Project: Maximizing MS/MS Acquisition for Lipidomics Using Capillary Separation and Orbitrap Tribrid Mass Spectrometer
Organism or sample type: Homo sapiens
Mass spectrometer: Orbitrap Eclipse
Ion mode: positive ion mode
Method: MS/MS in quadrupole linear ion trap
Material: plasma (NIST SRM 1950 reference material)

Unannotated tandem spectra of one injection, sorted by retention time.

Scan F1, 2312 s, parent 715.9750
strong (>30%): 356.8290 384.7360 400.7520 426.8130 441.7040 468.8370 483.9050 510.9650 514.7451 578.8730 606.0640
medium (5-30%): 284.9961 371.8931 372.8530 382.8460 398.6690 399.8021 424.8721 426.0361 430.7371 440.8030 442.6560 472.7990 477.8450 485.0690 522.1140 526.8330 536.7480 542.7250 543.0370 549.9160 564.1360 565.0820 578.0240 591.9501 592.8000

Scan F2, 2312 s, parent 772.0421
strong (>30%): 149.0330 184.0351 221.0680 225.0730 225.9901 239.0791 240.0630 295.2150 296.0321 299.0760 507.7751 511.8350 603.0560 712.9780
medium (5-30%): 166.9870 221.9831 281.1400 294.8780 300.2640 314.0080 353.6761 369.2631 370.2551 396.7310 423.8841 465.9330 469.4610 496.8931 507.1750 508.2211 523.9830 534.9760 539.7960 575.8400 576.1520 731.2510

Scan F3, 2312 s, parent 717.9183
strong (>30%): 184.1121 358.7440 386.6760 401.7191 426.7980 428.7830 470.8340 485.7970 512.9000 516.6840 523.7690 544.8041 565.8470 580.8760 608.0000
medium (5-30%): 357.6701 358.2440 384.7240 385.6631 387.0820 396.8710 402.4810 403.0180 427.8290 429.2841 443.8320 495.6741 497.9420 511.7650 512.2841 524.1070 537.8700 551.7340 566.8720 581.4520 593.9430

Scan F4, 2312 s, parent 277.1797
strong (>30%): 57.0010 59.9710 160.0110 218.0661 222.1991 236.1650 260.1121
medium (5-30%): 58.0361 90.9410 96.9420 101.1300 108.1350 109.1211 123.0140 133.1311 136.9490 150.0071 157.1660 158.2010 159.1460 165.9850 171.1141 172.0990 173.7881 176.0461 179.1221 180.0980 193.9600 202.9890 204.0721 205.0341 216.7670 221.0430 231.9470 234.2171 235.2810

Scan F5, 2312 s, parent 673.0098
strong (>30%): 352.7050 380.7320 422.8640 464.8470 506.9790 521.8560 549.0080
medium (5-30%): 171.1440 353.3890 354.8810 358.3750 367.7190 395.9651 396.8260 398.8340 400.3630 422.4580 427.1450 438.0250 442.4891 479.9921 480.6721 483.7370 494.7271 501.2530 507.5840 522.3331 522.7560 527.4880 529.9170 540.9620 553.9890 572.5840 576.0010 613.0250 655.0620

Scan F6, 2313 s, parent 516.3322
strong (>30%): 102.1121
medium (5-30%): 74.0091 119.1010 202.1051 327.3410 355.2740 415.1780 418.2800 481.3670
weak (<5%): 56.9751 82.9900 87.9490 95.1250 122.0510 123.9710 126.9880 132.8300 135.0770 152.0810 181.0280 184.1110 199.9430 258.1390 265.2070 299.2060 302.0570 317.0280 334.2291 354.8470 369.2780 404.2050 424.9910 439.2601 463.4491 473.4711 498.4800

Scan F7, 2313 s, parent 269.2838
strong (>30%): 99.0940
medium (5-30%): 56.9290 69.0240 81.0200 83.0590 97.1100
weak (<5%): 67.0321 84.9890 93.0090 95.0140 106.9820 109.0391 111.1100 113.0440 119.1370 123.1390 125.0910 135.0681 137.1700 145.1251 151.1641 153.0900 157.1270 163.0581 173.0970 181.1841 185.1400 195.0940 196.9960 209.1200 211.1091 212.0691 213.1680 227.2500 251.1120 252.1131

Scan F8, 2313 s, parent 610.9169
strong (>30%): 355.1200 356.0681 384.7190
medium (5-30%): 73.0190 90.9790 221.1751 238.9840 240.2450 281.2300 285.1201 285.9020 298.8361 299.1701 300.0661 332.6770 337.3051 356.7250 373.0261 378.9440 400.7440 420.8080 426.7210 441.7930 442.7420 462.8050 468.7141 510.7620 511.0930 514.7490 515.1300 534.2811 542.9310 575.5560 592.7280
weak (<5%): 515.4670 543.4010

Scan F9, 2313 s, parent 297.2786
strong (>30%): 57.0030 225.0591 227.0000
medium (5-30%): 54.9000 68.9761 71.0160 72.9721 75.0030 81.0951 85.0451 91.0451 93.1090 95.0400 97.0880 111.1530 121.0310 135.1070 139.0041 181.0741 199.0790 225.9921 228.9931 241.1091 279.2300 281.0210 283.0130
weak (<5%): 67.0750 87.0220 99.0281 107.0491 122.8731 133.0660 151.1110 195.2490 227.8050 265.0141

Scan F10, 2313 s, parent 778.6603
strong (>30%): 239.0580 270.9510 479.4970 491.3420 577.5970 595.5081
medium (5-30%): 68.9480 70.9591 83.0950 95.0820 97.0771 109.0961 146.8411 184.0000 242.8430 247.1880 252.9430 255.0070 387.0330 505.2520 505.6090 507.2920 513.7761 517.9110 521.4120 533.5861 535.6570 540.6520 549.4980 573.4750 654.6810 707.7630 719.0040 719.7441 743.5910 760.8201

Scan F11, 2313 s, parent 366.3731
strong (>30%): 56.9330 58.9321 70.9601 81.0410 83.0770 86.0270 88.1131 97.1050 202.0830 331.2810 348.4030
medium (5-30%): 68.9510 83.9861 94.9421 99.0630 102.1091 109.0900 121.1360 122.9930 153.1410 157.1051 159.1710 163.1460 165.0250 198.1081 222.1810 229.2470 237.1180 256.9201 284.2780 301.8850 306.2500 310.3770 349.4311 352.7380 353.1270

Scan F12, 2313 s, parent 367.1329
strong (>30%): 101.0950 196.9371 197.9910
medium (5-30%): 58.9950 74.0330 95.0220 158.9990 265.9240 350.4270 353.7730
weak (<5%): 56.9760 68.9320 80.9051 84.0540 87.8950 97.1161 102.1181 107.0970 129.9440 136.9751 141.9191 145.0410 165.0960 199.0270 201.8770 213.8210 220.9920 224.1210 235.1310 250.2080 284.2941 324.1280 332.2590 333.3371 340.2161 354.8711

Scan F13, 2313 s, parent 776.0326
strong (>30%): 386.8240 512.9610 516.8671 544.8210 581.0190 607.9290 717.9641
medium (5-30%): 142.1210 355.4080 357.1381 358.7870 399.7991 400.7260 402.0060 426.8071 428.7191 442.0510 443.9030 444.6880 469.6951 470.7240 471.0341 484.8050 485.8040 486.9290 497.8011 511.7491 512.1750 515.8151 528.9460 539.7401 549.8970 555.0320 566.8600 593.9110 612.9510

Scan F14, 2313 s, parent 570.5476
strong (>30%): 67.0230 69.0930 70.9870 81.0650 82.9920 95.1070 109.1180 111.0880 121.0721 123.1470 135.1040 225.1770 254.3190 272.2590
medium (5-30%): 72.0271 74.0860 84.0620 86.0741 87.0710 89.1210 96.1170 96.9980 97.9871 99.0090 101.1140 110.0520 114.0860 116.0301 133.1081 137.0960 149.0740 151.0430 177.1671 311.2090 370.4361 540.6320

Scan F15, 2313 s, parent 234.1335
strong (>30%): 111.0330 155.0101 173.0101 217.0630
medium (5-30%): 44.9621 54.8931 56.9980 70.9860 84.9210 89.0381 99.0450 99.9671 101.0660 109.1370 122.0190 129.0301 192.0161 199.1721 206.0531
weak (<5%): 58.9100 69.0030 70.0591 81.0290 86.9170 92.9180 116.9961 127.1481 147.1560 149.9940 160.0780 163.8890 168.8990 173.9910 177.9400 216.0730 219.2531

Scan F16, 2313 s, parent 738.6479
strong (>30%): 184.0571
medium (5-30%): 184.9990
weak (<5%): 70.9900 86.0930 94.9740 124.9190 384.0310 493.3620 494.4531 534.8650 556.5450 627.0000 721.3531 721.7510

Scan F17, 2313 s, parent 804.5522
strong (>30%): 621.5311 745.5350
medium (5-30%): 86.0751 146.9260 184.0500 599.5240 607.4041 622.1270
weak (<5%): 70.9480 81.0001 96.9780 105.0710 109.1000 121.1131 202.0930 239.2020 299.2190 313.2690 337.3550 441.1381 449.2940 489.2750 495.4091 505.4861 507.4641 509.3470 519.5670 533.5660 545.3481 547.2600 547.5900 551.2570 559.4230 575.4540 603.5731 701.8441

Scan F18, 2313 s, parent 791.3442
strong (>30%): 184.0890 315.3450 493.4471 521.4401 575.5421
medium (5-30%): 81.0860 95.0760 109.1390 185.0191 314.2810 495.4091 522.0410 547.5320 549.3000 603.5720 733.5710 775.3320
weak (<5%): 69.0521 83.0380 97.1021 125.0500 135.1541 146.9580 183.1980 264.1360 269.8600 285.0990 314.9570 547.2161 549.7690 550.8550 609.6421 640.3200 651.5670 668.7010 789.2310

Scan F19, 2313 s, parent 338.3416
strong (>30%): 56.9941 71.0341 83.0850 97.0180 100.0580 182.0800 210.1730 213.2571 227.1441
medium (5-30%): 54.9920 58.9600 69.0421 81.0290 85.0830 88.0690 95.1071 98.0300 102.0900 109.1071 110.0821 110.9871 111.9690 122.9661 136.9591 149.0870 151.1200 164.9540 193.1040 209.1891 221.1481 248.9070 249.2430 267.1581 277.0471 284.2260 322.2281

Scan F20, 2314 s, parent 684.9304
strong (>30%): 239.2230 354.9580 356.0251 358.9200 359.9440 360.3040 430.1520 518.8361 620.9800
medium (5-30%): 73.0180 91.0481 149.0541 221.1301 222.1570 226.0240 227.1120 284.8811 285.9250 299.0110 300.0280 341.9030 359.4261 367.1170 385.3820 401.9311 411.2930 426.6620 428.7881 429.1750 468.7310 474.9250 510.7130 520.1940 533.2010 552.9800 553.3390

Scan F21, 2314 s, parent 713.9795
strong (>30%): 382.8971 425.0280 466.8020 508.8680 512.8470 540.9000 576.9041 603.9900
medium (5-30%): 109.0560 354.9230 396.8980 397.8780 398.8350 412.6511 422.9350 428.8930 438.8210 440.0240 440.9550 465.9881 471.0350 481.9280 482.3581 509.4341 514.0410 533.9761 534.7571 535.1390 547.7720 549.7460 562.1380 562.9531 577.2850 589.8600 590.9630 695.7980

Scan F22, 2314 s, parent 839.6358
strong (>30%): 184.0491
medium (5-30%): 86.1100 185.1671 656.6820 780.4920
weak (<5%): 83.0880 95.1280 104.0710 108.1200 124.1360 124.9951 155.1320 185.9790 254.7310 314.9471 369.1160 378.6830 427.2070 449.2440 524.4991 545.3071 546.4861 552.3380 566.4221 571.6040 580.6490 598.5460 625.4550 655.5471 664.1370 691.1551 750.0010 754.4700 774.7620 781.0360 821.9210

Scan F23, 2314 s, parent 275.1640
strong (>30%): 105.0480 197.0540 257.1341
medium (5-30%): 56.9950 69.0001 71.0730 80.9371 83.0530 85.0520 95.0470 109.1350 121.0250 123.1100 135.0871 149.0740 151.0860 165.1261 177.1830 187.0551 189.1950 201.0220 205.0541 214.9711 229.2091
weak (<5%): 93.0600 97.0260 111.1211 133.0720 147.0130 160.9070 172.9570 175.0200 191.0800 217.1470 233.0200 247.1560

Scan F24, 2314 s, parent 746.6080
strong (>30%): 184.0810
medium (5-30%): 146.9651 185.1700 286.3090 623.4340 623.7570
weak (<5%): 83.0591 86.0510 89.0660 121.0181 122.9710 124.9511 185.9800 212.2340 287.1190 303.3750 312.9130 418.8350 426.3541 440.3721 493.0920 493.4420 497.7890 515.8360 519.4660 524.6830 542.7191 543.0771 573.6310 599.7470 601.2971 601.7040 606.7410 663.3330 674.8150 729.7010

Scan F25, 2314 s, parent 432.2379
strong (>30%): 85.1190 98.9770 119.0700 120.0831 149.0020
medium (5-30%): 73.0540 74.9350 83.0830 103.0220 109.0520 121.0930 123.1410 133.0340 135.0461 136.0320 141.0470 143.0120 152.8981 163.0450 166.8751 202.0690 208.9450 210.9141 216.0780 219.2470 269.3190 282.0330 321.1110 332.0550 334.9781 340.4050 344.9180 355.2590 356.0861 362.9561 387.2480

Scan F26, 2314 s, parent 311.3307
strong (>30%): 221.1770 225.0700 239.0231
medium (5-30%): 57.0250 69.0641 71.0970 73.0451 83.0980 91.0790 109.1330 220.8070 227.0161
weak (<5%): 54.9740 80.9780 92.9420 95.0850 97.0751 99.1131 100.9600 107.0490 111.1030 121.0720 139.1280 149.0081 152.9630 159.0171 167.0080 173.1121 177.0990 199.0581 209.1760 213.0351 223.1140 250.9801 269.2120 293.0060

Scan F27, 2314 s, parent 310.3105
strong (>30%): 57.0090 59.0021 97.0530 101.1040
medium (5-30%): 54.9990 60.0180 66.9950 68.9230 71.0371 81.0680 83.0460 95.1180 107.1050 109.1110 114.0680 121.0580 123.0770 124.0630 125.0281 132.9011 135.0491 139.0560 149.0570 163.0850 176.8650 181.0070 198.0230 209.0070 236.0880 247.1190 250.2410 253.8340 265.2420 268.0840 275.2920 293.3540

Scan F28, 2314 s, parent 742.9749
strong (>30%): 184.0550 426.8020 469.4630 495.7540 496.4690 510.9691 525.4180 537.9741 619.9020 742.9730
medium (5-30%): 80.9150 95.0471 96.0420 383.9830 398.7271 410.2820 411.9950 441.8501 452.8221 453.7470 468.3290 468.7240 469.0730 494.7930 496.9500 497.2610 497.6530 510.5080 520.0010 524.5301 524.8400 577.9400 592.2300 618.9180 699.1730 700.9280

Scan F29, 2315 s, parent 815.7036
strong (>30%): 184.0950
medium (5-30%): 109.0930 185.0851 186.0110 519.4180 522.5570 544.3560 550.3070 634.4380 758.5910
weak (<5%): 81.0621 82.9920 86.0631 94.9940 125.0580 146.9420 183.1941 288.1460 311.2341 313.2760 366.8890 370.1530 495.1470 495.8710 518.3900 520.2870 543.4761 544.7211 546.5320 550.6310 553.0591 571.8750 575.6650 600.6201 693.2740 780.0181

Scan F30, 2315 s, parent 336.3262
strong (>30%): 56.9880 80.9330 83.0381 89.0460 97.0100 122.9990 133.0741 135.0180 148.8570 150.9231 160.9851 204.1240 217.1641 259.2160 280.1840 293.8381 301.3420 319.3900
medium (5-30%): 60.0290 95.1300 95.9541 106.8760 125.0690 147.1050 149.9440 165.0121 175.0720 216.0160 221.1211 226.0781 231.2350 252.1620 263.0770 265.2570 276.2460 318.0471

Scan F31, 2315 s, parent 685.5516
strong (>30%): 570.5640
medium (5-30%): 149.0081 202.1290 225.0820 355.0310 355.9501 359.9231 412.3350 607.1790
weak (<5%): 90.9790 97.1040 115.1521 124.8470 133.0590 154.9230 165.1331 183.9110 240.0811 284.1010 295.8051 313.2421 337.9781 341.8150 358.7970 359.2170 368.0990 382.9361 411.0201 430.0810 468.1380 570.1710 571.1540 583.4950 625.6270 651.0510 667.6660

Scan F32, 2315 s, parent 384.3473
strong (>30%): 56.9780 58.9240 81.0510 83.0370 102.0950 123.1510 202.0770 328.0450 338.3621
medium (5-30%): 67.0960 68.9590 70.9540 74.0860 95.0740 97.0951 100.0880 109.1330 111.0541 114.1211 116.9980 135.0001 149.1370 175.0331 193.1420 198.0311 245.2781 284.0050 284.6920 285.2260 303.2440 321.4011 324.3600 334.7750 358.6810 366.2970 367.2500

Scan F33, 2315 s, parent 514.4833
strong (>30%): 88.0171 356.7910 384.7640
medium (5-30%): 70.9250 100.0830 102.0760 370.8510 374.3871 384.2560 398.6731 399.8650 426.6980 431.2900 458.2440
weak (<5%): 59.9881 73.9071 82.8990 119.1171 146.9711 298.1850 345.7510 358.4260 374.7210 382.8181 385.3430 385.8100 399.4810 400.9791 403.0471 430.4810 430.8160 443.7720 456.2230 461.2730 472.7821 504.4891

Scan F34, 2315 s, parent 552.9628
strong (>30%): 384.7340 426.8560 468.9051
medium (5-30%): 356.7971 511.0330
weak (<5%): 149.9711 221.0750 221.9501 222.9991 223.9660 224.9880 226.0361 227.0151 227.9651 239.0860 240.0620 241.0770 296.1041 297.2821 298.0920 301.0941 358.0291 370.1150 371.1181 372.1090 383.6840 398.7500 425.7350 426.2430 440.8470 467.9700

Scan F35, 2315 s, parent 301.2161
strong (>30%): 54.9660 71.0531 86.9631 94.9600 96.9821 98.9461 109.1440 113.0330 123.0690 147.0050 159.0881 160.9790 173.1750 199.2120 211.0051 213.2041 214.9980 241.0890 245.2200 254.8320 255.1640 282.9380 283.2480
medium (5-30%): 57.9660 111.0710 120.9270 131.0410 132.9861 171.1101 175.0741 185.0280 200.9461 241.8401 242.2040 273.1230 284.8051

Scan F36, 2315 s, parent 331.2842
strong (>30%): 98.9530
medium (5-30%): 55.0350 56.9720 69.0381 71.0000 72.9481 81.0691 83.0370 89.0291 91.0790 95.1090 108.0590 111.1020 117.1331 123.0070 135.1550 149.1141 257.1530 275.1540 313.1370
weak (<5%): 85.0391 137.1310 147.0651 160.9251 170.8640 175.1270 188.0151 189.2201 191.0821 195.0910 201.0351 203.1240 205.1331 215.0310 241.9450 246.0410

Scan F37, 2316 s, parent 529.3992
strong (>30%): 104.1171 184.0531
medium (5-30%): 346.2831 511.3881
weak (<5%): 86.0530 103.0350 125.1351 144.9930 258.0601 284.3430 383.2111 393.1220 411.1371 452.2470 512.0740

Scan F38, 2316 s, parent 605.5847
strong (>30%): 299.3491 346.3200 570.6180 605.5880
medium (5-30%): 66.9750 68.9850 71.0330 81.0551 83.0880 85.0481 95.1340 97.0680 109.0800 123.0590 135.1661 264.1710 265.3350 272.0681 541.9111
weak (<5%): 93.0740 104.0630 111.1521 121.0501 225.0901 249.2081 252.2550 267.2610 283.0031 298.9820 299.8690 346.8430 455.3870 545.4070 563.8071 571.0500 587.6030

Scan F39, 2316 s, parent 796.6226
strong (>30%): 184.0791
medium (5-30%): 86.0651 184.9861 521.4431
weak (<5%): 73.9400 104.1250 186.0480 229.1541 265.1560 355.7840 493.4720 515.3690 521.8090 543.4810 569.3870 596.6300 597.5240 614.5140 625.6030 673.5471 690.3671 738.5720 761.8700 779.3361 779.6830

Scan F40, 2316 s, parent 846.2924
strong (>30%): 183.9851 221.0920 225.0030 239.0901 286.1880 295.0950 299.0430 369.1770
medium (5-30%): 149.1201 166.9760 185.1660 220.7680 223.0900 226.9461 229.1800 245.1921 263.1150 264.2750 281.0780 331.0210 354.9620 387.8371 459.0860 478.4360 524.7980 540.8900 547.4280 561.6410 649.7761 659.3240 663.0180 663.5461 677.9601 715.5430 720.6640 756.9440
